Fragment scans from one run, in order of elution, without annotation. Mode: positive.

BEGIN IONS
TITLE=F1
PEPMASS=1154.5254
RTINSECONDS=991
259.1556 13
327.0694 23
345.0982 45
363.2955 15
412.8453 17
431.2764 56
449.2003 14
498.8250 29
517.2643 62
518.2787 16
535.2838 32
585.0920 34
603.2698 78
604.2985 19
621.2817 41
670.9297 26
689.2503 100
690.2873 19
707.1791 39
757.0037 27
775.1800 68
776.2849 15
793.2559 36
843.2278 15
861.1993 46
879.3430 20
947.1851 42
948.3401 16
965.3320 13
1033.5363 28
1051.2579 82
1052.4771 34
1119.3265 61
1120.3872 25
1137.3124 83
1138.3625 34
END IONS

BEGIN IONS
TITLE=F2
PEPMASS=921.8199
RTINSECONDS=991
240.9290 77
326.7983 100
327.9633 23
345.1750 59
412.6955 46
431.2384 56
449.3856 25
466.3933 20
498.9619 33
517.2641 38
537.5895 36
552.3200 26
584.8508 32
585.8987 21
603.1971 39
604.4122 19
620.9745 32
622.1715 19
638.4009 28
670.9641 45
688.8942 26
724.2500 28
731.5538 28
757.1011 38
758.1298 23
810.5721 28
818.1445 24
826.9454 31
827.7737 32
843.1517 28
844.1614 24
861.0156 19
861.8503 22
885.8620 24
896.4639 37
904.4771 37
END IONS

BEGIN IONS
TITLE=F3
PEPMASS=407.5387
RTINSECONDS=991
360.3559 100
362.4427 4
END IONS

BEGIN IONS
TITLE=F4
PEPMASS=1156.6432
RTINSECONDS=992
327.2162 8
345.1486 25
412.9935 9
431.2335 30
449.2307 11
498.9653 12
517.1696 37
518.2691 9
535.2344 20
584.8546 14
603.1428 53
604.2060 13
621.3598 23
671.0203 14
689.2144 49
690.2582 19
707.2313 23
757.0065 10
775.2879 40
776.2885 13
793.2658 22
843.1103 10
861.2571 31
862.3668 15
879.2618 11
947.3013 21
948.3347 11
965.2498 10
1033.1855 18
1034.2493 11
1051.2913 45
1052.3044 22
1119.3071 25
1120.2595 16
1137.3274 100
1138.3704 41
END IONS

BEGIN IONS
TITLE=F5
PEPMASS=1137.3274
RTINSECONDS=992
259.0795 9
327.0149 20
345.1879 15
431.1520 91
449.2895 13
517.3485 42
535.2072 26
585.6300 8
603.2222 100
604.1084 8
621.0869 42
622.1921 8
671.3134 7
689.2881 44
707.2878 48
708.4717 15
757.5292 6
775.3284 57
776.5014 10
788.0691 7
793.1350 23
843.8810 8
860.9643 71
861.5934 16
862.1960 12
879.4097 31
880.5742 9
929.2288 15
946.4975 7
947.2869 7
965.5510 18
1033.1084 52
1033.9011 11
1051.4243 79
1119.5969 46
1120.5221 7
END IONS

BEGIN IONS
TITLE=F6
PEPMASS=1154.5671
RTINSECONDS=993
326.9257 25
345.2193 47
412.7820 22
431.2611 67
432.3291 14
449.1788 23
498.9380 28
517.2156 74
535.2502 29
584.9885 27
603.2783 92
604.3860 21
621.2209 44
671.1953 17
689.2055 100
690.1529 21
707.1853 45
757.0029 20
775.2282 72
776.2184 22
793.2567 37
843.0612 18
861.2642 52
862.3307 14
879.2263 28
947.2811 30
965.2795 16
1033.3986 32
1034.3357 14
1051.2001 61
1052.3135 29
1119.3354 62
1120.3317 29
1136.7659 17
1137.3931 85
1138.3628 33
END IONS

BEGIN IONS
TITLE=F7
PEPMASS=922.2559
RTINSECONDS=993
240.8586 71
326.9165 100
345.2533 51
412.7617 49
431.2719 31
449.2711 30
498.9613 49
517.2498 19
535.5758 21
537.5738 28
539.5038 17
552.2999 21
585.0826 35
603.0621 32
621.5297 16
638.3559 38
639.4383 17
645.5812 18
670.9395 21
672.2219 23
688.5902 24
724.4211 32
725.2490 18
756.9590 21
774.6614 22
810.5709 42
817.5688 18
859.7928 17
878.5955 16
885.5804 18
902.2054 18
902.9148 23
903.7855 40
904.9955 22
919.7682 18
920.7099 22
END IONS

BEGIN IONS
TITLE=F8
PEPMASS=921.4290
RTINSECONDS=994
241.1064 60
326.8228 100
327.9406 21
345.1511 50
412.7709 42
431.1295 44
432.2058 20
466.2243 31
498.9163 32
517.2356 25
534.4243 26
537.6409 70
552.1808 51
584.7947 73
585.8874 22
603.2609 34
638.4549 22
671.2156 33
688.7845 16
706.2294 18
707.2283 19
724.3962 34
757.0605 23
810.5084 34
843.0984 31
844.3225 18
861.3998 16
870.2747 24
896.3794 20
901.3693 19
902.2263 25
903.1589 33
904.0329 29
906.6794 37
918.7750 32
919.8030 34
END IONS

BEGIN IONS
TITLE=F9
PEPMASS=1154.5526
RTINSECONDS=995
327.0358 15
345.1153 41
412.9141 17
431.1603 52
449.2246 19
499.0170 26
517.1767 65
518.2870 12
535.1846 36
584.9203 32
603.2920 100
604.3552 19
621.2470 47
670.9017 30
689.3251 88
690.3534 16
707.3198 45
756.9394 19
775.2532 73
776.3033 17
793.1935 35
843.0574 13
861.2352 52
862.3044 22
878.9518 12
947.1648 43
948.2573 22
965.3482 21
1033.2480 33
1034.3591 16
1051.2985 85
1052.4028 37
1119.4817 56
1120.4146 16
1137.3472 88
1138.4458 42
END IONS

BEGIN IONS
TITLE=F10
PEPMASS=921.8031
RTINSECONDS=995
240.8404 98
259.1143 34
326.9020 100
345.2874 29
412.7493 42
431.2309 75
449.3372 36
466.1476 34
517.1458 49
534.6301 61
537.6026 71
552.3297 69
559.3002 34
585.0983 30
621.1422 33
638.3605 47
645.2684 48
671.1144 32
689.2264 30
724.3163 44
725.4322 25
774.9803 38
810.4529 35
817.7949 26
842.9636 29
860.6743 32
870.9345 25
878.2001 27
885.6392 51
887.6478 26
896.5375 40
901.7607 60
902.5103 35
903.6771 32
904.6006 29
919.6788 61
END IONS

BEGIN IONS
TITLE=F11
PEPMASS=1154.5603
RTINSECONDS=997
241.0158 15
326.8957 18
345.1619 56
412.8467 18
431.2365 68
449.3290 21
498.6531 25
517.2214 75
535.1208 42
584.9478 32
603.2767 95
604.2695 22
621.1547 44
622.1869 15
671.0825 25
689.1789 85
690.4031 23
707.2112 35
756.9799 24
775.1768 72
776.2952 32
793.2419 32
794.2036 18
843.0041 15
861.1079 58
862.2383 23
879.3098 21
947.2955 38
965.3542 21
1033.4486 42
1051.3601 87
1052.4744 32
1119.4454 51
1120.4696 27
1137.2241 100
1138.2013 31
END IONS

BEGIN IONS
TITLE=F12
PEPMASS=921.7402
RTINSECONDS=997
240.8518 72
326.8077 100
345.1533 42
413.0190 29
431.3781 54
432.3185 25
517.3884 34
535.2708 36
536.1066 21
537.6669 76
584.6848 22
585.3337 23
602.8587 45
620.9030 18
638.3997 25
646.1775 30
672.2787 16
689.0939 35
707.5724 21
731.8270 28
756.8951 49
810.4172 25
817.5634 20
826.6845 21
860.7031 26
861.5576 20
869.9282 16
885.5837 33
887.2495 17
896.4548 31
901.6977 32
902.7784 70
903.7615 57
904.7857 26
905.4968 23
919.5087 63
END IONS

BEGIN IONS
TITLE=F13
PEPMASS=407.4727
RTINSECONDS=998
360.4391 100
361.4388 24
END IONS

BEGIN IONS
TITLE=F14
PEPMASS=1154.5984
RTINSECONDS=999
259.1364 12
326.9119 24
345.1619 39
363.2125 13
413.0098 16
431.1685 57
449.2215 16
517.2391 70
518.1754 15
535.2710 33
585.2620 17
603.2960 84
604.3808 16
621.2182 27
671.1262 16
689.2501 79
690.3346 17
707.1796 30
757.2427 18
775.2784 59
776.3126 20
793.2315 29
843.1799 17
861.2914 60
862.3891 15
879.2679 23
947.0928 33
965.2896 16
1033.3348 35
1034.3268 13
1051.2896 63
1052.3329 27
1119.3965 58
1120.3583 16
1137.2900 100
1138.3210 25
END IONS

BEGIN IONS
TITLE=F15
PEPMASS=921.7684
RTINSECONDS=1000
241.0461 68
259.0432 22
326.9748 93
328.0858 21
412.7987 59
431.3231 83
498.8636 57
517.2513 39
537.5770 91
538.5571 23
552.0511 39
585.1599 37
602.9526 20
621.0284 36
638.3871 38
639.4136 23
689.2027 26
690.4354 20
695.0345 33
725.4946 21
758.0629 27
775.3591 26
810.5065 35
811.6196 27
817.4703 21
844.2560 21
862.4831 27
884.3489 41
886.6517 28
887.6409 31
896.5571 55
901.8494 36
902.8652 84
903.8026 54
905.2288 24
919.5746 100
END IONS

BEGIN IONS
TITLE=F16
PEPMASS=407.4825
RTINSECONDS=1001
360.3519 100
361.3849 24
END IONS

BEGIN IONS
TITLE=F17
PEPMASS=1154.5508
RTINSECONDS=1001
326.9026 35
345.2109 45
363.0569 14
412.8043 25
431.2230 45
449.3027 24
498.9775 20
517.1015 62
518.1900 14
535.1515 26
585.0451 20
603.2299 100
604.2118 23
621.2503 43
670.9149 20
689.2693 85
690.3168 15
707.2459 33
757.1810 23
775.3297 53
776.4185 18
793.2278 30
842.9097 14
861.2446 62
862.3772 19
879.2292 22
947.2512 35
965.4153 18
1033.3469 22
1034.2812 22
1051.3289 80
1052.3550 33
1119.3433 37
1120.3113 31
1137.4159 88
1138.5236 25
END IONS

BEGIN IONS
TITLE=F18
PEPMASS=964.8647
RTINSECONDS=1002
241.1144 79
259.1904 48
326.9458 78
328.1246 26
345.2719 51
412.7013 52
431.1918 53
449.2526 26
498.9504 83
517.4332 60
523.6690 28
535.3864 40
585.1768 45
603.3517 56
607.8611 31
645.5111 31
671.1012 67
689.4976 26
691.7390 64
724.4795 41
756.7459 54
775.1584 60
810.5234 32
817.9194 32
843.0956 51
844.4188 40
896.3803 44
912.7776 32
928.6716 62
929.8057 38
944.7815 44
945.8349 75
947.1133 100
947.9766 53
948.6638 34
962.5400 31
END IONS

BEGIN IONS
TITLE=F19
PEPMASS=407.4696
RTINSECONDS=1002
360.4203 100
END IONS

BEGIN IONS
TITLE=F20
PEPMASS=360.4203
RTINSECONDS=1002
198.1338 59
224.2677 92
252.2684 100
345.3568 88
358.6886 53
END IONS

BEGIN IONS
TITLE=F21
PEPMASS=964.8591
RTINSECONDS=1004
240.9206 96
259.2126 25
327.0328 88
345.2559 51
412.6729 74
413.8951 27
431.4189 36
449.2072 35
499.2457 100
517.1445 32
518.2248 26
584.8017 78
603.0869 100
621.2567 38
638.3719 44
639.6389 36
645.7798 30
671.1433 79
689.0583 34
724.4875 51
756.9681 41
774.6641 40
810.4406 34
817.9610 36
827.2035 37
842.5175 36
843.2365 25
860.3891 47
861.2456 33
879.5806 30
896.4224 30
926.4521 25
927.3959 47
946.7781 46
947.6696 34
963.0148 31
END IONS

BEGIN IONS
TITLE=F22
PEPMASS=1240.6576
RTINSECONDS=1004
345.1903 47
412.7856 17
431.2632 67
449.2067 20
498.9344 41
517.3416 77
518.3738 17
535.1478 28
585.0150 32
603.1613 87
604.2838 20
621.1113 31
671.0239 30
689.2055 100
707.3376 40
757.0827 19
775.1133 69
776.1896 22
793.1728 36
842.8748 21
861.2047 57
862.2498 21
879.2151 26
947.3404 46
965.4160 21
1033.3105 39
1034.4211 17
1051.2837 20
1119.2823 36
1120.4163 25
1137.1765 75
1138.2654 35
1205.3438 54
1206.3182 21
1223.3337 58
1224.4219 17
END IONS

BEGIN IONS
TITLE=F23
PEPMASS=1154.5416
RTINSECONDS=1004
326.6939 17
345.2491 34
412.7416 13
431.2531 51
449.1727 18
498.9623 24
517.2212 47
518.3729 12
535.2276 24
585.0112 22
603.2380 59
604.3118 19
621.1981 36
671.1531 24
689.2086 72
690.2503 16
707.2683 32
708.2447 11
757.1117 23
775.2748 59
793.3011 24
842.9650 12
861.2685 43
862.2765 18
879.3642 23
947.1295 27
948.4373 13
965.3379 25
966.4116 10
1033.3564 42
1051.2166 67
1052.5283 20
1119.3827 35
1120.3860 16
1137.2377 100
1138.3674 23
END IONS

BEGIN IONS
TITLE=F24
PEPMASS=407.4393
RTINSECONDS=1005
360.4156 100
361.4456 23
362.4303 3
END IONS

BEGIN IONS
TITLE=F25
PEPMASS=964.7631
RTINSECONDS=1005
241.2111 37
327.0676 100
345.1339 70
412.7893 55
430.7762 34
431.4641 29
498.8796 65
517.2105 56
535.3607 28
552.2546 24
584.8936 47
603.1475 40
621.3066 29
670.6069 55
671.3708 27
688.5477 30
689.5383 24
691.6907 22
707.4808 21
724.0834 26
757.0519 41
774.1062 22
774.9362 25
810.4931 23
843.8431 26
878.6152 22
896.6424 23
927.9534 31
928.6412 23
929.5752 51
935.7297 23
945.6596 47
946.7545 31
947.4604 58
948.6138 21
963.0362 27
END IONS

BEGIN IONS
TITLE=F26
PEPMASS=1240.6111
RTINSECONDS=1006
327.0458 27
345.2155 50
412.8986 24
431.1793 65
498.9089 34
517.1597 86
518.2054 17
535.1609 18
584.9042 39
603.2989 100
604.2944 30
621.1692 38
671.0620 32
689.2646 93
690.3329 20
707.2255 34
756.6569 17
757.3065 17
775.2566 75
776.3040 19
793.1558 33
861.1573 58
862.3698 20
879.2098 27
928.9202 22
947.2009 43
948.2996 18
1033.3110 33
1051.2921 22
1119.2959 36
1120.3582 20
1137.3066 82
1138.3771 41
1205.3658 58
1206.4243 31
1223.2699 50
END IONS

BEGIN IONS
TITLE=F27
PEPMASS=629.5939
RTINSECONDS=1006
173.0859 7
259.1428 16
294.2369 3
345.2159 10
380.3026 5
431.2168 4
466.2964 3
525.8181 7
534.9218 8
568.6776 20
569.4553 17
577.9034 100
578.8669 14
579.6202 5
584.6578 4
593.5040 14
594.5264 7
603.2584 4
610.5552 4
611.6096 42
612.3083 27
612.9505 17
END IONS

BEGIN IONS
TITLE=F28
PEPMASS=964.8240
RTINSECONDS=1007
241.0115 100
327.0367 92
345.2536 54
412.7652 53
431.3812 58
448.2426 24
466.1840 26
498.7878 78
517.2729 38
535.2314 29
584.8141 59
586.1000 26
603.2992 47
621.3972 34
638.4035 33
671.1393 60
688.5761 30
707.4240 21
724.3024 31
725.5215 26
756.4547 30
774.5435 28
776.7252 28
793.3077 24
810.5353 28
842.8663 60
844.1030 31
879.5115 28
896.3601 34
904.0908 24
929.4705 22
945.4461 44
946.7381 36
947.4778 58
948.9756 27
962.5796 22
END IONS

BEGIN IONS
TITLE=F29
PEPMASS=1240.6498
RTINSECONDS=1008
259.2313 15
345.3226 53
412.9796 22
431.2155 63
499.0377 34
517.2596 85
518.2228 16
535.1655 25
585.1237 32
603.1964 100
604.3367 17
621.2000 43
670.9341 34
689.1768 93
690.3374 18
707.2057 35
757.1116 28
775.2214 71
776.3120 17
793.2862 38
843.0661 24
861.1800 65
862.3446 18
879.3301 30
929.0134 22
947.2326 45
948.3762 16
965.2905 21
1033.2612 34
1119.2573 35
1137.2798 86
1138.2424 26
1205.2904 57
1206.3898 26
1223.2311 65
1224.5131 16
END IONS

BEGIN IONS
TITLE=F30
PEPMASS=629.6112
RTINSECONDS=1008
155.1141 4
173.0960 6
240.9509 3
259.1262 15
294.1309 3
345.1831 9
346.2074 3
380.2763 5
431.1563 5
466.3459 3
517.2534 3
526.4072 5
534.8065 7
568.9109 26
569.8743 8
577.3514 7
578.0982 100
593.4232 11
594.5567 5
611.1625 15
612.1808 55
613.5233 4
END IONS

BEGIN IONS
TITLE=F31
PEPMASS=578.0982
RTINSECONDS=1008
155.1671 9
173.1596 3
241.2063 4
259.2646 26
260.1636 3
275.9208 4
277.1865 4
294.1747 10
327.0850 3
345.2330 8
362.2032 5
380.3554 6
431.3147 8
466.2964 7
482.8330 16
491.5291 6
517.1611 9
525.8583 40
526.7743 12
534.7037 100
535.4405 52
537.4237 4
560.3163 13
561.3050 3
568.7566 13
END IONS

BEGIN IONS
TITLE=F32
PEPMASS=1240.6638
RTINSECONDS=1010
326.9719 31
345.1282 39
412.9666 25
431.1508 58
449.1779 17
498.7330 34
517.2388 82
535.2046 29
584.9827 35
603.2412 83
604.3114 17
621.3322 43
670.9678 42
689.2597 100
690.2892 16
707.1983 42
757.0456 24
775.2656 84
776.3515 22
793.1144 25
843.1464 22
861.2429 55
862.2791 16
879.4149 25
947.2583 49
948.3745 18
965.2238 18
1033.2341 31
1051.3914 17
1119.3096 32
1137.3394 71
1138.3916 34
1205.3502 63
1206.3423 26
1223.3361 52
1224.3655 16
END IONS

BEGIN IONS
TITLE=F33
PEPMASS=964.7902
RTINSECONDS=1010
241.0097 73
326.8607 100
345.3107 36
412.1340 26
413.0694 34
431.3248 37
449.3400 23
498.3395 20
499.1122 39
517.2128 25
535.1997 22
584.1635 23
585.1909 42
603.4564 45
621.1166 25
638.3234 38
671.0866 45
672.0818 26
688.5760 26
724.3762 27
731.4598 27
757.2608 42
774.8965 20
792.1306 17
842.6315 22
843.4764 26
878.4541 17
896.4985 16
897.5086 19
913.1501 21
927.5229 26
929.0640 43
930.2443 24
946.7277 32
947.7411 54
962.7327 21
END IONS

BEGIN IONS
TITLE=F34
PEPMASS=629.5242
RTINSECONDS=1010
155.1246 4
173.1292 6
259.1711 18
294.3130 4
345.1844 8
380.2733 7
431.1909 6
466.2354 5
517.1979 4
525.6984 4
526.4426 3
534.6818 5
568.9677 27
569.9297 3
577.9196 100
578.8569 12
593.5439 6
611.6142 34
612.4662 26
613.3334 5
END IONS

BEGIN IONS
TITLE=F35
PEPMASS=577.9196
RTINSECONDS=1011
155.1859 11
173.1118 10
241.1239 7
259.1393 20
294.2845 6
345.0931 8
363.3497 4
380.2193 7
431.1678 4
482.8941 16
483.6651 4
492.0754 14
517.1934 7
525.9722 60
526.8644 8
534.6412 100
535.2604 49
535.9579 7
536.9084 3
560.1781 3
560.9551 7
568.6950 5
END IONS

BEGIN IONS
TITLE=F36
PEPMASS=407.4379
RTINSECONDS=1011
360.4030 100
361.4007 25
END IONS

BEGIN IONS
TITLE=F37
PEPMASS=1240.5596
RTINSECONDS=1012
326.9354 21
345.1343 49
412.9291 25
431.1711 69
449.2036 15
498.8063 34
517.1687 82
535.2818 22
584.8413 40
603.2661 100
621.1904 37
670.8745 39
689.2665 80
690.3949 16
707.2767 34
757.2442 16
775.2094 79
776.3040 22
793.2144 34
842.9664 24
861.2078 55
862.2835 14
879.2713 19
929.2042 18
947.1852 50
965.2535 25
1014.9973 21
1033.2637 39
1051.3909 19
1119.3481 38
1137.3096 79
1138.4471 32
1205.2809 46
1206.3533 17
1223.3105 57
1224.3407 18
END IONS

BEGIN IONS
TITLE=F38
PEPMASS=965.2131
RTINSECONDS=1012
241.0113 58
259.1934 20
327.0199 100
345.2567 25
412.3822 28
413.2008 26
431.2579 32
432.3549 15
449.1827 31
498.3856 18
499.1171 35
517.1896 28
552.2320 17
584.9479 56
603.3116 22
638.3362 19
670.9214 48
672.2015 25
689.3463 21
724.5176 30
757.0949 43
758.4216 20
774.5563 27
775.4011 28
810.4957 31
811.4388 16
843.0687 40
844.1028 21
861.1008 22
896.4323 19
929.0364 26
931.1636 16
945.5777 20
946.7524 16
947.5916 46
948.5955 19
END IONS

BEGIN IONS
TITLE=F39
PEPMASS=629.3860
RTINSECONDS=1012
173.1168 9
259.0789 28
260.1231 5
294.2297 4
345.2228 14
380.1950 9
431.2031 7
466.2361 6
517.3091 4
525.9360 14
534.6537 4
535.3669 5
552.1732 4
568.6807 25
569.4198 25
577.6668 100
578.4047 63
579.4380 5
580.3367 5
593.5284 9
594.3957 6
603.3715 3
611.0434 11
611.6784 46
612.4573 48
613.5012 6
END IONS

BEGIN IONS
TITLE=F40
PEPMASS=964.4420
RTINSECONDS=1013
240.8497 100
259.1750 34
326.9818 78
345.2659 70
363.1882 23
412.8625 60
413.9080 22
431.2079 60
449.3917 26
499.0075 35
516.9699 18
552.4490 37
584.6104 43
585.2322 53
603.2460 22
621.0926 23
638.2664 38
671.1596 39
688.2105 36
689.3290 20
724.4185 28
731.7983 38
732.4195 24
757.1036 66
775.0706 41
810.3786 31
843.0809 60
861.4658 25
896.4941 24
912.7348 21
927.7917 24
928.9484 52
929.8713 47
945.9312 60
947.6307 71
962.7581 35
END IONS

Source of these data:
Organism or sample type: Natrarchaeobius chitinivorans
MS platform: LTQ XL
Preparation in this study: Freeze-dried biomass extracted by modified Bligh-Dyer, redissolved in hexane:isopropanol:water, analysed by normal-phase HPLC-ion trap MS (LTQ XL).
Material: archaeal biomass lipid extract
Setting: hypersaline lake isolate
Dataset: Lipidome of archaea From Hypersaline Lakes2
MassIVE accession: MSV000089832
